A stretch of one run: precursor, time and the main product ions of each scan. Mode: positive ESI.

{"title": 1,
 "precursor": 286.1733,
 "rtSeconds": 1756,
 "peak_list": [[130.065, 20], [132.046, 26], [144.045, 20], [146.060, 26], [158.060, 79], [159.069, 100], [160.074, 43], [162.055, 49], [172.076, 31], [174.055, 19], [175.064, 51], [176.070, 18], [184.077, 75], [185.083, 25], [198.091, 53], [199.098, 26], [202.089, 20], [212.108, 44]]}

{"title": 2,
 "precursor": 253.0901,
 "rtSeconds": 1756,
 "peak_list": [[132.092, 5], [136.937, 6], [169.079, 5], [179.061, 100], [180.065, 13], [181.077, 4], [194.088, 5], [197.072, 13], [207.056, 40], [208.058, 7], [225.067, 21], [226.072, 5]]}

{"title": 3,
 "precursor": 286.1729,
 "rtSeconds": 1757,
 "peak_list": [[132.045, 28], [144.045, 19], [146.060, 24], [158.061, 68], [159.068, 100], [160.074, 33], [162.055, 47], [172.076, 45], [175.063, 58], [176.072, 29], [183.069, 22], [184.075, 63], [185.081, 23], [186.054, 18], [188.070, 18], [198.092, 41], [212.108, 30], [240.139, 33]]}

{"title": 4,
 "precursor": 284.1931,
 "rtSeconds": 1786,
 "peak_list": [[102.091, 7], [120.042, 6], [130.068, 7], [158.061, 18], [159.069, 100], [160.072, 33], [172.074, 22], [172.964, 6], [182.090, 6], [184.082, 14], [185.081, 8], [196.087, 8], [198.092, 14], [199.093, 8], [200.103, 6], [212.107, 8], [213.120, 7], [241.240, 6]]}

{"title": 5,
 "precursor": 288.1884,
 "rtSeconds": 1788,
 "peak_list": [[110.999, 5], [116.051, 6], [120.045, 5], [130.066, 4], [144.041, 4], [146.051, 4], [159.068, 100], [160.071, 18], [162.055, 39], [163.059, 7], [172.076, 24], [173.081, 8], [174.088, 4], [175.066, 20], [186.092, 23], [187.096, 7], [196.082, 5], [200.105, 12]]}

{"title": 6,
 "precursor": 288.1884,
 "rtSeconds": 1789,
 "peak_list": [[130.068, 4], [144.046, 9], [158.060, 5], [159.069, 100], [160.071, 16], [161.076, 3], [162.056, 28], [163.058, 3], [172.076, 26], [175.062, 7], [176.069, 3], [186.091, 32], [187.096, 3], [200.106, 6], [214.123, 7], [228.138, 3], [242.157, 4], [270.190, 7]]}

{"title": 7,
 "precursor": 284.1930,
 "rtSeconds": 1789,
 "peak_list": [[90.126, 5], [121.048, 6], [143.080, 5], [158.059, 7], [159.069, 100], [160.076, 33], [172.077, 32], [176.068, 6], [183.072, 6], [184.077, 7], [186.091, 9], [198.092, 15], [199.096, 5], [200.107, 7], [210.093, 5], [212.110, 8], [213.118, 13], [282.180, 6]]}

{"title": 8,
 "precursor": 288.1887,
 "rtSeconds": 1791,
 "peak_list": [[120.045, 3], [144.045, 4], [158.060, 7], [159.069, 100], [160.072, 12], [162.055, 30], [163.059, 4], [172.076, 26], [173.082, 7], [175.064, 4], [176.069, 4], [186.092, 24], [187.096, 3], [200.108, 3], [214.123, 3], [228.140, 3], [242.152, 3], [270.184, 3]]}

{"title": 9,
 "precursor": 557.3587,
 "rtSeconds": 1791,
 "peak_list": [[158.969, 9], [173.032, 6], [220.934, 10], [258.030, 9], [270.130, 6], [270.188, 100], [270.225, 8], [271.193, 23], [272.199, 45], [288.196, 61], [289.197, 19], [292.185, 7], [317.215, 7], [371.196, 8], [373.079, 8], [383.128, 6], [398.918, 8], [465.229, 9]]}

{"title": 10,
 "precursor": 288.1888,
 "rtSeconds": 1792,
 "peak_list": [[130.065, 3], [144.045, 5], [158.059, 4], [159.068, 100], [160.071, 11], [162.055, 25], [163.059, 3], [172.076, 20], [173.082, 5], [175.063, 4], [186.092, 20], [187.096, 2], [200.107, 4], [214.122, 5], [270.185, 3]]}

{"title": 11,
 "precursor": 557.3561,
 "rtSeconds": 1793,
 "peak_list": [[123.117, 5], [132.053, 7], [198.981, 7], [260.896, 5], [270.186, 80], [271.191, 35], [272.201, 53], [273.204, 18], [287.972, 6], [288.195, 100], [289.200, 19], [465.231, 4]]}

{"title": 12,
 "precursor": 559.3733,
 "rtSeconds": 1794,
 "peak_list": [[158.964, 4], [267.272, 4], [270.186, 55], [271.189, 8], [272.201, 100], [273.207, 21], [274.219, 3], [288.197, 94], [288.918, 3], [289.199, 19], [290.201, 3], [355.167, 5], [466.249, 5]]}

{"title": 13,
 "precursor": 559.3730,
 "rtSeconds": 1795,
 "peak_list": [[205.041, 3], [219.207, 4], [270.184, 21], [271.183, 3], [272.202, 100], [272.253, 2], [273.206, 20], [274.205, 3], [284.097, 3], [288.196, 79], [289.199, 22], [290.195, 2], [292.170, 5], [404.485, 3], [413.307, 3], [463.274, 3], [465.232, 3]]}

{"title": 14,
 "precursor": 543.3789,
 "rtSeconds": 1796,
 "peak_list": [[197.082, 5], [207.996, 4], [209.104, 5], [256.986, 5], [270.187, 12], [271.191, 6], [271.976, 6], [272.201, 100], [273.205, 19], [274.204, 5], [310.180, 5], [339.279, 5], [442.076, 5], [459.243, 4]]}

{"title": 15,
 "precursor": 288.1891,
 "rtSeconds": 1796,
 "peak_list": [[130.066, 2], [144.044, 4], [158.060, 4], [159.069, 100], [160.072, 9], [162.055, 22], [172.076, 23], [173.083, 5], [175.063, 5], [186.092, 21], [187.094, 2], [200.108, 3], [214.122, 4], [270.185, 3]]}

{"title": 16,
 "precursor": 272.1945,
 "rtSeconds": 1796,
 "peak_list": [[159.069, 100], [160.073, 11], [172.076, 41], [173.083, 10], [184.077, 6], [185.083, 4], [186.091, 6], [270.185, 5]]}

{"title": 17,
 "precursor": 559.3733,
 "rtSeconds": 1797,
 "peak_list": [[162.056, 3], [198.974, 6], [249.152, 3], [270.186, 11], [271.193, 5], [272.201, 100], [273.204, 27], [273.994, 3], [274.212, 3], [275.153, 5], [288.196, 73], [289.196, 20], [411.970, 3], [461.341, 4], [557.288, 2]]}

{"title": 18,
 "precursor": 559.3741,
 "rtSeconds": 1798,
 "peak_list": [[158.965, 6], [270.179, 11], [272.160, 7], [272.202, 100], [273.209, 26], [282.909, 7], [288.197, 78], [289.195, 8], [308.895, 6], [443.896, 6]]}

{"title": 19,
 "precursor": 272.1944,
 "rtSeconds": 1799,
 "peak_list": [[159.069, 100], [160.073, 12], [172.076, 40], [173.083, 9], [184.076, 3], [186.091, 5]]}

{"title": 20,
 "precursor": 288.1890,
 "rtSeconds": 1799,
 "peak_list": [[120.046, 3], [130.066, 4], [144.045, 8], [158.061, 9], [159.068, 100], [160.072, 14], [162.055, 28], [163.059, 4], [172.076, 35], [173.081, 8], [175.063, 9], [176.069, 3], [186.092, 28], [187.095, 5], [200.107, 4], [214.123, 6], [228.138, 4], [270.185, 4]]}

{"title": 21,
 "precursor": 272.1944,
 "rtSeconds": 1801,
 "peak_list": [[130.065, 2], [132.081, 2], [158.059, 3], [159.069, 100], [160.073, 9], [172.077, 39], [173.083, 11], [184.075, 4], [185.085, 3], [186.092, 5]]}

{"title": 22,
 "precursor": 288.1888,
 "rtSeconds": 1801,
 "peak_list": [[120.044, 3], [144.044, 10], [158.060, 7], [159.068, 100], [160.072, 7], [162.055, 24], [163.058, 3], [172.076, 27], [173.080, 6], [175.062, 5], [176.069, 3], [186.092, 23], [187.096, 3], [200.107, 6], [201.108, 3], [214.124, 5], [215.126, 4], [270.184, 8]]}

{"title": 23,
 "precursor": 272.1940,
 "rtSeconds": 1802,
 "peak_list": [[120.042, 5], [130.065, 3], [145.050, 2], [158.061, 5], [159.069, 100], [160.074, 17], [172.076, 51], [173.082, 12], [174.089, 3], [184.078, 9], [185.083, 4], [186.090, 5], [270.183, 7]]}

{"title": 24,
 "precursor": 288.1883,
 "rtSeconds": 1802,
 "peak_list": [[53.060, 5], [116.050, 5], [120.049, 5], [130.064, 7], [159.068, 100], [159.111, 5], [160.071, 9], [162.056, 32], [172.077, 25], [173.080, 5], [175.064, 15], [184.082, 6], [186.091, 22], [187.096, 10], [198.095, 9], [200.107, 7], [228.139, 6], [242.153, 5]]}

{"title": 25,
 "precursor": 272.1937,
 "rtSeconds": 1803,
 "peak_list": [[93.933, 5], [120.044, 4], [130.066, 8], [141.051, 5], [158.059, 7], [159.068, 100], [160.073, 19], [168.081, 8], [171.044, 5], [172.076, 50], [173.080, 11], [177.049, 4], [184.076, 15], [185.084, 9], [186.091, 10], [190.160, 4], [228.146, 4], [270.185, 13]]}

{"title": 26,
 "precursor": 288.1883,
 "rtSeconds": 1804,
 "peak_list": [[116.052, 16], [120.045, 10], [121.101, 8], [158.061, 19], [159.068, 100], [160.070, 7], [162.055, 38], [164.057, 7], [172.075, 40], [173.089, 9], [183.068, 8], [186.089, 19], [200.104, 7], [213.158, 7], [214.120, 22], [241.141, 9], [241.240, 8], [270.235, 9]]}

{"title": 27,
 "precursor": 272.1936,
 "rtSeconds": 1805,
 "peak_list": [[115.964, 12], [117.962, 14], [130.065, 10], [136.003, 12], [159.069, 100], [160.071, 26], [166.098, 12], [168.081, 12], [172.076, 54], [173.086, 33], [184.079, 16], [185.085, 19], [186.091, 52], [189.163, 16], [228.140, 12], [230.030, 13], [270.192, 14], [270.229, 12]]}

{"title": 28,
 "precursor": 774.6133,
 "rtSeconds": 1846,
 "peak_list": [[96.042, 6], [124.999, 4], [138.059, 10], [158.964, 7], [184.074, 100], [226.951, 5], [264.260, 7], [275.097, 6], [288.916, 5], [294.929, 6], [366.154, 7], [391.786, 7], [434.844, 6], [502.491, 6]]}

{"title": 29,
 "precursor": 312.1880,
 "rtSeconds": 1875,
 "peak_list": [[130.068, 12], [144.044, 14], [146.065, 12], [159.068, 20], [172.078, 11], [175.059, 14], [176.071, 14], [183.066, 15], [184.076, 100], [185.079, 12], [196.077, 10], [197.079, 9], [198.093, 9], [199.100, 10], [200.106, 12], [210.090, 14], [224.105, 15], [226.124, 12]]}

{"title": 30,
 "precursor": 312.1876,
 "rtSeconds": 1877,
 "peak_list": [[130.067, 8], [146.061, 7], [155.061, 7], [158.062, 8], [159.069, 33], [160.076, 14], [162.054, 32], [172.077, 21], [175.062, 17], [176.070, 11], [183.067, 11], [184.076, 100], [185.083, 27], [196.074, 17], [198.092, 10], [210.088, 13], [212.109, 9], [244.142, 9]]}

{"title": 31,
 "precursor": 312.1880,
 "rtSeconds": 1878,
 "peak_list": [[117.024, 8], [132.049, 10], [158.060, 12], [159.068, 34], [159.143, 9], [160.070, 16], [162.056, 11], [172.078, 18], [175.064, 20], [176.072, 13], [184.076, 100], [185.083, 25], [186.056, 13], [196.075, 25], [198.089, 12], [202.091, 9], [210.092, 8], [238.125, 11]]}

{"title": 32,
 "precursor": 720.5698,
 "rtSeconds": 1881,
 "peak_list": [[125.003, 7], [138.055, 8], [184.073, 100], [185.076, 18], [232.079, 7], [283.018, 11], [340.282, 7], [466.885, 8], [533.432, 7], [539.414, 6], [577.503, 5]]}

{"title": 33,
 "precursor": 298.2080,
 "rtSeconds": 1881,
 "peak_list": [[119.957, 6], [145.052, 6], [146.061, 5], [158.059, 9], [159.069, 100], [160.074, 15], [171.068, 6], [172.076, 77], [173.082, 31], [184.076, 14], [185.084, 6], [186.091, 39], [198.096, 9], [199.095, 5], [214.126, 5], [220.118, 5], [252.155, 5], [255.964, 6]]}

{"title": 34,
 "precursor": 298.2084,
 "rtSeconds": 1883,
 "peak_list": [[130.064, 4], [145.056, 4], [158.061, 4], [159.068, 100], [160.042, 3], [160.074, 24], [172.077, 68], [173.081, 28], [174.087, 5], [184.077, 9], [186.091, 12], [187.093, 2], [195.086, 2], [198.093, 6], [199.098, 4], [200.106, 10], [212.111, 7], [214.124, 4]]}

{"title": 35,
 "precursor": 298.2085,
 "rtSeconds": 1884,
 "peak_list": [[145.052, 2], [158.060, 8], [159.068, 100], [160.074, 18], [172.077, 84], [173.083, 19], [184.077, 6], [185.082, 5], [186.091, 9], [187.094, 3], [198.092, 4], [199.098, 7], [200.107, 5], [229.142, 2]]}

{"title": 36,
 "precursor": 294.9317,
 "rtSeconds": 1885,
 "peak_list": [[98.061, 4], [146.058, 7], [158.061, 8], [159.068, 100], [160.076, 19], [172.076, 71], [173.083, 20], [176.072, 6], [182.104, 5], [184.078, 6], [185.086, 7], [186.092, 13], [198.092, 14], [199.101, 9], [200.109, 7], [214.123, 4], [226.121, 5], [240.138, 4]]}

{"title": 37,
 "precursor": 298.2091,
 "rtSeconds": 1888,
 "peak_list": [[145.053, 3], [158.061, 4], [159.069, 100], [160.074, 20], [172.077, 78], [173.083, 26], [184.076, 7], [185.085, 3], [186.092, 8], [198.093, 8], [199.098, 4], [200.108, 4], [228.139, 2]]}

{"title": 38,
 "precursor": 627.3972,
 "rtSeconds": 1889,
 "peak_list": [[133.086, 9], [158.967, 8], [159.068, 7], [199.098, 11], [221.075, 10], [307.108, 8], [314.212, 100], [315.215, 12], [316.218, 5], [333.904, 8], [355.108, 7], [382.689, 8], [550.560, 9]]}

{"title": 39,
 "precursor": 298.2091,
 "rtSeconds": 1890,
 "peak_list": [[145.052, 3], [146.060, 2], [158.060, 5], [159.068, 100], [160.074, 15], [172.076, 80], [173.083, 20], [174.087, 2], [183.067, 2], [184.076, 6], [185.084, 7], [186.091, 8], [198.092, 4], [199.098, 5], [200.107, 4]]}

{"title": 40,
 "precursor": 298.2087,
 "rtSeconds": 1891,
 "peak_list": [[158.060, 5], [159.068, 100], [160.072, 15], [161.077, 4], [172.076, 76], [173.083, 19], [183.070, 2], [184.075, 8], [185.080, 5], [186.093, 8], [198.092, 8], [199.098, 6], [200.106, 3], [212.105, 4], [214.121, 4], [226.122, 3], [228.135, 3], [296.202, 3]]}

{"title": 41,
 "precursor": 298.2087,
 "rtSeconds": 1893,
 "peak_list": [[120.045, 7], [132.081, 6], [159.068, 100], [160.072, 18], [172.076, 80], [173.081, 21], [176.074, 7], [183.063, 6], [184.074, 19], [185.086, 12], [186.090, 22], [187.097, 10], [198.090, 10], [199.098, 6], [200.109, 7], [211.095, 8], [212.107, 10], [296.200, 7]]}

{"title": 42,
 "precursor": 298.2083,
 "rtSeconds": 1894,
 "peak_list": [[145.099, 10], [158.061, 11], [159.068, 100], [160.071, 24], [172.076, 76], [173.081, 25], [183.069, 18], [184.075, 19], [186.092, 19], [196.075, 15], [197.082, 22], [198.091, 12], [199.100, 14], [210.094, 28], [212.105, 12], [224.110, 13], [238.121, 10], [296.204, 36]]}

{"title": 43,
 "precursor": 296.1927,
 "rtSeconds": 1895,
 "peak_list": [[97.991, 6], [130.075, 7], [158.056, 11], [158.074, 7], [159.068, 100], [160.073, 10], [172.078, 43], [174.094, 8], [183.068, 32], [184.078, 18], [186.094, 10], [196.075, 10], [197.082, 14], [198.089, 13], [210.091, 24], [211.098, 9], [212.107, 9], [225.115, 10]]}

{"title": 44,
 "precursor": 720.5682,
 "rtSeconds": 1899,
 "peak_list": [[107.970, 7], [158.962, 7], [164.006, 7], [176.061, 7], [183.868, 7], [184.074, 100], [185.076, 6], [186.077, 17], [225.110, 7], [239.246, 8], [283.023, 11], [378.282, 7], [419.258, 7], [576.509, 8], [577.510, 7], [578.531, 5], [600.112, 7], [621.408, 7]]}

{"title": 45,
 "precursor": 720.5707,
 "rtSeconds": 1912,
 "peak_list": [[99.042, 9], [107.968, 6], [120.965, 7], [124.998, 7], [125.098, 8], [126.003, 8], [164.001, 7], [168.062, 6], [175.030, 8], [184.074, 100], [185.079, 22], [186.078, 7], [197.082, 6], [226.946, 6], [247.075, 8], [283.284, 8], [383.307, 7], [423.859, 7]]}

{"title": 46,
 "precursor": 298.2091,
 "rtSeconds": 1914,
 "peak_list": [[143.092, 5], [158.058, 7], [158.184, 4], [159.069, 93], [160.072, 29], [161.075, 4], [172.077, 100], [173.083, 17], [177.073, 5], [184.079, 8], [186.092, 14], [198.089, 19], [200.105, 7], [210.092, 16], [211.100, 8], [212.107, 8], [242.161, 4], [296.195, 8]]}

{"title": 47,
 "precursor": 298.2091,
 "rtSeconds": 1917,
 "peak_list": [[145.051, 3], [158.060, 9], [159.068, 93], [160.073, 20], [172.076, 100], [173.082, 31], [183.071, 6], [184.077, 6], [185.084, 4], [186.091, 12], [198.093, 6], [200.109, 4], [201.112, 5], [210.093, 7], [212.102, 3], [226.125, 4], [242.153, 5], [296.204, 9]]}

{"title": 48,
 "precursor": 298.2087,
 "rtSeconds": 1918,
 "peak_list": [[130.066, 6], [158.062, 7], [159.068, 100], [160.073, 15], [172.076, 81], [173.082, 32], [174.083, 7], [183.070, 4], [184.075, 8], [185.084, 7], [186.091, 11], [196.082, 3], [198.093, 9], [200.107, 7], [211.096, 3], [212.110, 3], [228.141, 4], [296.201, 3]]}

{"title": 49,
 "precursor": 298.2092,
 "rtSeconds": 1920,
 "peak_list": [[158.061, 5], [159.068, 100], [160.074, 14], [172.076, 72], [173.083, 28], [184.077, 6], [185.083, 5], [186.089, 14], [187.099, 3], [196.073, 3], [198.095, 8], [199.101, 4], [200.108, 7], [210.093, 6], [211.099, 3], [212.107, 4], [228.141, 3], [296.201, 4]]}

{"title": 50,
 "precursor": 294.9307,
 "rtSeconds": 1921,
 "peak_list": [[115.969, 12], [145.050, 12], [158.061, 29], [159.068, 100], [172.076, 95], [173.084, 21], [177.044, 6], [183.067, 12], [186.093, 9], [196.084, 7], [197.083, 6], [198.090, 8], [199.102, 7], [210.094, 14], [211.100, 10], [212.104, 11], [218.877, 6], [224.106, 6]]}

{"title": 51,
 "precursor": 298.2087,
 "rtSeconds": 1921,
 "peak_list": [[145.052, 3], [158.060, 7], [159.069, 100], [160.074, 12], [172.077, 74], [173.082, 29], [174.086, 4], [183.067, 6], [184.078, 4], [185.080, 8], [186.092, 15], [198.091, 8], [200.106, 7], [211.097, 4], [214.124, 4], [228.144, 3], [229.144, 4], [296.198, 6]]}

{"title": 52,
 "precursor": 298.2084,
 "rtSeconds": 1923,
 "peak_list": [[59.050, 4], [103.076, 4], [130.066, 4], [158.060, 6], [159.068, 100], [160.074, 26], [172.075, 71], [173.083, 33], [183.067, 8], [184.076, 12], [185.085, 8], [186.089, 19], [198.090, 9], [199.096, 8], [200.108, 7], [210.093, 12], [224.109, 5], [296.196, 5]]}

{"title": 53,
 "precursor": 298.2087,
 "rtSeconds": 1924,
 "peak_list": [[153.054, 10], [159.068, 100], [160.073, 6], [169.092, 8], [172.077, 57], [173.079, 20], [183.069, 7], [184.079, 17], [186.091, 15], [187.091, 7], [196.079, 9], [198.092, 13], [200.106, 11], [210.092, 17], [212.102, 15], [214.124, 9], [242.173, 8], [287.142, 9]]}

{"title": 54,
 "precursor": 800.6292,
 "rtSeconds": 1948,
 "peak_list": [[124.998, 10], [145.104, 9], [158.962, 7], [184.043, 8], [184.074, 100], [185.079, 19], [222.008, 7], [226.951, 16], [551.992, 9], [595.182, 9], [737.554, 8], [797.685, 12], [798.619, 8]]}

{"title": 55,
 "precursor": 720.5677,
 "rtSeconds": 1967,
 "peak_list": [[125.002, 7], [158.964, 14], [168.069, 8], [184.074, 100], [185.080, 14], [186.077, 8], [197.116, 7], [219.136, 7], [237.239, 7], [243.134, 6], [336.919, 6], [347.979, 7], [439.350, 6], [444.881, 7], [454.847, 8], [577.513, 6], [578.509, 6], [584.687, 8]]}

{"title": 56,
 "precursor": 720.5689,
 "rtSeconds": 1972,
 "peak_list": [[125.002, 7], [158.965, 13], [184.073, 100], [185.079, 6], [186.077, 4], [226.955, 6], [314.272, 6], [339.298, 8], [461.331, 4], [577.528, 12], [578.526, 5], [580.523, 4], [718.595, 6]]}

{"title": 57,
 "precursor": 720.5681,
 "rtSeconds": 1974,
 "peak_list": [[110.069, 8], [125.002, 7], [166.047, 5], [169.198, 5], [184.074, 100], [184.148, 6], [185.076, 10], [254.157, 6], [283.017, 12], [361.914, 7], [379.927, 7], [400.321, 5], [477.274, 7], [576.507, 4], [603.120, 5]]}

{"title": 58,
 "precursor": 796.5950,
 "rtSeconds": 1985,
 "peak_list": [[158.964, 9], [168.067, 8], [184.074, 100], [197.119, 9], [222.019, 6], [226.954, 7], [294.944, 8], [313.285, 10], [492.401, 11], [537.432, 10], [664.434, 8], [737.579, 13], [796.592, 11]]}

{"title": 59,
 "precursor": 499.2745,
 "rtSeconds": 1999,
 "peak_list": [[145.996, 8], [158.965, 29], [169.048, 8], [183.100, 42], [187.054, 12], [194.999, 7], [211.129, 31], [212.132, 10], [217.124, 9], [329.157, 43], [330.162, 7], [353.230, 100], [354.234, 26], [357.192, 23], [358.193, 9], [379.284, 8], [441.257, 7], [459.250, 16]]}

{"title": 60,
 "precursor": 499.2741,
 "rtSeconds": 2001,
 "peak_list": [[90.978, 7], [155.011, 7], [158.965, 47], [169.049, 25], [170.058, 8], [171.026, 7], [183.099, 77], [184.099, 11], [211.129, 43], [212.134, 11], [226.953, 11], [252.025, 7], [262.092, 8], [329.159, 39], [353.230, 100], [354.230, 16], [357.184, 21], [460.259, 7]]}

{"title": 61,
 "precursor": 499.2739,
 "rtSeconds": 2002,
 "peak_list": [[137.008, 6], [158.965, 18], [169.049, 14], [171.018, 7], [183.099, 49], [184.070, 7], [184.106, 10], [187.051, 13], [211.128, 11], [212.129, 14], [226.959, 7], [329.155, 61], [330.152, 17], [331.162, 6], [353.231, 100], [354.233, 33], [357.186, 20], [366.259, 7]]}

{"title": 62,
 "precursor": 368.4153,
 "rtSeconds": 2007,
 "peak_list": [[106.088, 92], [281.133, 100], [324.342, 71], [366.339, 92]]}

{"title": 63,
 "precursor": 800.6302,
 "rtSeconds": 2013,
 "peak_list": [[125.003, 4], [158.973, 11], [168.067, 5], [184.074, 100], [185.077, 10], [186.079, 9], [191.181, 5], [200.951, 5], [226.954, 9], [339.153, 6], [352.901, 5], [357.322, 5], [362.933, 5], [422.158, 5], [474.026, 5], [797.633, 3], [800.631, 9]]}

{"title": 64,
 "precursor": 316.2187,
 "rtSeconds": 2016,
 "peak_list": [[145.051, 7], [158.059, 11], [158.887, 6], [159.069, 100], [160.071, 19], [162.056, 44], [163.058, 11], [172.075, 23], [173.076, 10], [175.064, 18], [184.078, 6], [186.092, 23], [214.120, 7], [215.119, 9], [228.141, 11], [242.158, 6], [298.217, 17], [299.221, 7]]}

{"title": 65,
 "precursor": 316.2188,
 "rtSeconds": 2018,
 "peak_list": [[60.976, 4], [106.069, 5], [144.044, 7], [158.061, 9], [159.068, 100], [160.071, 15], [162.055, 39], [163.061, 5], [172.077, 25], [173.081, 9], [175.064, 7], [186.092, 18], [187.093, 9], [200.104, 5], [214.124, 6], [243.159, 5], [298.217, 8], [299.222, 5]]}

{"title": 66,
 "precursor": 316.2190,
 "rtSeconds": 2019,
 "peak_list": [[130.067, 5], [144.044, 5], [145.046, 4], [159.068, 100], [160.072, 9], [162.056, 45], [163.059, 11], [172.076, 26], [173.084, 6], [175.066, 7], [186.092, 17], [187.095, 6], [198.091, 4], [214.125, 12], [229.149, 4], [256.172, 5], [298.217, 13], [299.222, 4]]}

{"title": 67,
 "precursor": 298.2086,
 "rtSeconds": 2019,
 "peak_list": [[131.000, 8], [149.136, 6], [158.059, 11], [159.069, 58], [161.073, 6], [168.083, 10], [170.083, 7], [170.992, 6], [172.073, 26], [173.084, 12], [182.898, 6], [184.075, 69], [185.084, 100], [185.145, 6], [186.089, 22], [198.088, 11], [199.101, 8], [267.005, 6]]}

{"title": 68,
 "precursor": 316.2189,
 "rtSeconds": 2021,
 "peak_list": [[120.047, 5], [144.047, 8], [145.054, 4], [158.060, 8], [159.069, 100], [159.128, 4], [160.072, 11], [162.055, 58], [172.076, 33], [173.080, 19], [175.064, 9], [186.092, 20], [199.095, 6], [200.105, 7], [214.126, 4], [228.136, 4], [242.155, 5], [298.218, 22]]}

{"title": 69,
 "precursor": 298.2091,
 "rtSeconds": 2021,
 "peak_list": [[116.052, 4], [117.962, 4], [155.058, 4], [159.067, 34], [164.100, 4], [168.081, 8], [172.075, 42], [173.082, 9], [184.076, 70], [185.083, 100], [186.091, 27], [187.095, 7], [198.093, 6], [199.099, 6], [199.923, 5], [200.110, 7], [212.111, 5], [242.161, 5]]}

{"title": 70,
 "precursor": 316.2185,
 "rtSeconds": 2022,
 "peak_list": [[101.979, 4], [120.081, 6], [144.085, 4], [149.059, 4], [159.069, 100], [160.071, 14], [162.055, 43], [165.064, 4], [172.075, 19], [173.083, 14], [174.083, 5], [176.073, 6], [186.091, 28], [187.096, 5], [189.081, 4], [200.105, 6], [298.215, 11], [299.227, 5]]}

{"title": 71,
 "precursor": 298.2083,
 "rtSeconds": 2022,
 "peak_list": [[48.954, 4], [134.032, 5], [158.060, 4], [159.067, 35], [160.071, 11], [162.058, 6], [168.082, 21], [171.062, 4], [172.076, 36], [173.081, 11], [184.075, 93], [185.084, 100], [186.090, 25], [187.092, 7], [198.090, 10], [200.107, 4], [228.138, 6], [261.160, 4]]}

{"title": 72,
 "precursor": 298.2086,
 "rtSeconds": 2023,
 "peak_list": [[119.957, 3], [130.065, 5], [159.068, 38], [160.072, 7], [168.081, 10], [169.076, 3], [172.075, 20], [173.081, 5], [177.043, 3], [183.073, 4], [184.077, 92], [185.083, 100], [186.090, 31], [187.095, 6], [198.090, 16], [199.098, 5], [200.106, 6], [269.004, 3]]}

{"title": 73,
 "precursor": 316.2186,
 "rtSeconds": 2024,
 "peak_list": [[116.049, 10], [119.989, 9], [129.989, 9], [130.066, 18], [144.043, 13], [158.060, 8], [159.068, 100], [162.055, 38], [163.062, 9], [172.077, 28], [173.085, 14], [175.065, 13], [186.091, 17], [187.100, 10], [200.105, 12], [214.126, 14], [242.158, 13], [298.226, 9]]}

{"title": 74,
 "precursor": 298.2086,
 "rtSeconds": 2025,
 "peak_list": [[124.137, 5], [130.060, 5], [158.058, 6], [159.069, 62], [160.076, 15], [162.056, 5], [168.082, 15], [172.076, 52], [173.080, 22], [184.076, 86], [185.083, 100], [186.088, 15], [187.097, 8], [198.090, 20], [199.097, 6], [200.103, 5], [201.107, 5], [212.100, 6]]}

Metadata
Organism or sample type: Pseudomonas aeruginosa
Mass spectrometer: maXis
Preparation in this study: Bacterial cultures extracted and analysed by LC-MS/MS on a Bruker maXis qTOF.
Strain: PAO1
Genotype: wild type
Study: Paeruginosa PAO1 - PhzF2 metabolomics
MassIVE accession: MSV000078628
